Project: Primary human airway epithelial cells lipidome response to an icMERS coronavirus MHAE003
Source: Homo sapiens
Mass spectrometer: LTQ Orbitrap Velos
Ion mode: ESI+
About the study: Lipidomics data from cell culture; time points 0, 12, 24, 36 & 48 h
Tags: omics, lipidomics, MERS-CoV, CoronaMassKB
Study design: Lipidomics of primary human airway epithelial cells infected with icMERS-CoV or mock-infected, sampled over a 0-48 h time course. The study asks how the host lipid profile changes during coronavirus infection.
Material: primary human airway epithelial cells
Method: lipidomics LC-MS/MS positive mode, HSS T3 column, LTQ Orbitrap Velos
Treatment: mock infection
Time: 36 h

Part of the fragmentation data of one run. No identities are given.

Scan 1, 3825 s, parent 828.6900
           m/z  интенсивность
      184.0727            100
      185.0764             11

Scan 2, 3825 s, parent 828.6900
           m/z  интенсивность
      184.0262            100
      184.9620             16
      576.5326              3
      643.7424             11
      665.9547              3
      666.7489              8
      686.9763              8
      687.8329             47
      716.7592              3
      741.8239              4
      768.7556              5
      769.8469             14
      810.8026             50
      811.5947              6

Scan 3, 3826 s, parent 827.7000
           m/z  интенсивность
      184.0173            100
      665.7511              7
      686.7450             66
      767.7596              7
      768.7174             15
      809.8186             34

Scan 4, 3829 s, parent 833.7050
           m/z  интенсивность
      184.0411            100
      184.8980              6
      648.7980              5
      774.7744              4
      790.6992             12
      815.0187              4
      815.8862             23

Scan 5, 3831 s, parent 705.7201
           m/z  интенсивность
      184.0400             38
      184.9819              5
      364.3973              7
      365.4224              8
      366.3024              9
      367.3326              4
      392.3816             11
      393.3982             10
      564.6591             15
      579.5959              8
      644.8745              4
      645.7883              9
      646.7803              5
      647.8159              8
      649.5956             18
      659.8536              6
      669.7740             10
      670.8408              4
      673.9349              8
      686.8384             29
      687.8090            100
      688.8359             14

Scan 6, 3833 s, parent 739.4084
           m/z  интенсивность
      340.0604             20
      365.4187            100
      606.7794              4
      608.8672             11
      618.7675              4
      619.8051              8
      640.7604              5
      641.8369              5
      679.7950              4
      681.8354              3
      682.8191              4
      683.7004             10
      695.6738              3
      720.8668             19
      721.8556             28
      722.5226             50

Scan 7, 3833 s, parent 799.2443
           m/z  интенсивность
      184.0223            100
      517.5259              3
      547.4602              3
      548.5521              4
      560.4724              8
      658.6998             62
      659.7389             54
      739.7747              4
      740.7096             16
      741.7646             15
      743.1132              3
      744.8812              4
      757.6685              4
      763.9880              4
      781.8536             50
      782.8916             17

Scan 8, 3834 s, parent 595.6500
           m/z  интенсивность
      217.1694              5
      239.2511             28
      240.2395             13
      267.2973             92
      268.3003             48
      272.2928             10
      295.3180            100
      296.3315             51
      310.3672              9
      323.3722             55
      324.4014             43
      328.3654             24
      338.3992              4
      576.7673             30
      577.7503             70
      578.7444             18

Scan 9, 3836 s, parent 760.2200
           m/z  интенсивность
      149.0442             70
      167.0548             32
      184.0725            100
      221.0832             37
      225.0421             33
      239.0938             23
      281.0500             42
      282.0500             16
      283.0475             20
      285.0086             14
      299.0605             82
      300.0608             32
      301.0576             41
      341.0161             17
      355.0684             27
      357.0657             21
      359.0268             53
      360.0274             27
      361.0245             43
      415.0344             24
      416.0361             15
      417.0334             32

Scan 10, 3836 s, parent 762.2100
           m/z  интенсивность
      149.0442             21
      151.0409              8
      167.0546              9
      184.0725            100
      185.0760             14
      221.0834             10
      225.0417              7
      239.0935              7
      281.0495              8
      282.0505              6
      283.0468             13
      299.0607             18
      300.0611             11
      301.0578             20
      302.0585              6
      343.0143              7
      357.0652             10
      359.0289             10
      360.0281              7
      361.0242             18
      362.0257              7
      417.0328             12

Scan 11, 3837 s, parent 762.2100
           m/z  интенсивность
      184.0550             60
      281.0555             62
      282.0636             49
      283.0663            100
      284.0192             35
      285.1202             19
      342.0533              9
      343.0597             25
      344.0297             10
      357.1391             19
      429.2061             15
      430.1408             18
      431.1645             59
      432.1421             27
      433.1414             36
      503.3471              9
      504.2379             19
      505.2072             93
      506.2029             52
      507.2485             91
      620.7371             28
      745.1078             16

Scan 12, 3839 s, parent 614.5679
           m/z  интенсивность
      118.1224              7
      292.2988              6
      357.3543              4
      385.3857              4
      496.5443             18
      497.5470            100
      502.3534              4
      551.5924              5
      558.4133             15
